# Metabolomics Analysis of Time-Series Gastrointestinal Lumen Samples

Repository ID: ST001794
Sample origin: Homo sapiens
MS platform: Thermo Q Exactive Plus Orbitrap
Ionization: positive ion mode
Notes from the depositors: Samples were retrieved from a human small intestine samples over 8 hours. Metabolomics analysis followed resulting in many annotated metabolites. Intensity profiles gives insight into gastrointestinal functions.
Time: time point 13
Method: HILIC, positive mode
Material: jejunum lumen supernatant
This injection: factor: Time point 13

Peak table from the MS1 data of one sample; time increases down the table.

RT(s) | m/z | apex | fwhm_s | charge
566 | 569.2695 | 3.9e5 | 3 | -
567 | 72.0810 | 2.6e6 | 13 | -
567 | 118.0654 | 2.1e6 | 7 | -
567 | 343.1244 | 1.2e6 | 3 | -
567 | 217.0825 | 6.7e5 | 6 | -
567 | 289.0927 | 5.6e5 | 3 | -
567 | 266.1614 | 4.9e5 | 3 | -
567 | 241.0825 | 4.6e5 | 4 | -
567 | 247.1043 | 4.6e5 | 3 | -
567 | 486.2320 | 1.6e6 | 4 | 1
567 | 280.0969 | 1.5e6 | 3 | 1
567 | 68.7823 | 1.1e6 | 2 | -
567 | 550.2355 | 8.5e5 | 4 | 1
567 | 84.0446 | 7.7e5 | 3 | -
567 | 531.3150 | 7.4e5 | 3 | 1
567 | 216.0952 | 7.3e5 | 75 | -
567 | 68.7835 | 6.7e5 | 2 | -
567 | 341.2192 | 4.5e5 | 5 | -
568 | 397.2386 | 1.8e6 | 3 | 2
568 | 597.3008 | 1.6e6 | 3 | -
568 | 310.1141 | 1.4e6 | 7 | 1
568 | 161.1288 | 1.4e6 | 5 | -
568 | 490.7050 | 9.3e5 | 3 | 2
568 | 356.2062 | 8.2e5 | 3 | -
568 | 549.2737 | 6.3e5 | 6 | -
568 | 319.1255 | 5.9e5 | 3 | -
568 | 321.1412 | 4.4e5 | 3 | -
568 | 198.0768 | 4.2e5 | 47 | -
568 | 228.1116 | 3.9e5 | 4 | -
568 | 388.1823 | 8.7e5 | 3 | -
569 | 365.1064 | 4.9e5 | 3 | -
569 | 221.0775 | 4.9e5 | 3 | -
569 | 348.1425 | 4.8e5 | 3 | -
569 | 359.1570 | 4.0e5 | 3 | -
569 | 88.0760 | 2.2e6 | 2 | -
569 | 420.1639 | 1.6e6 | 3 | 1
569 | 773.3808 | 9.7e5 | 3 | 1
569 | 417.2718 | 7.9e5 | 3 | -
569 | 521.7515 | 7.1e5 | 3 | 2
569 | 301.1514 | 4.7e5 | 5 | -
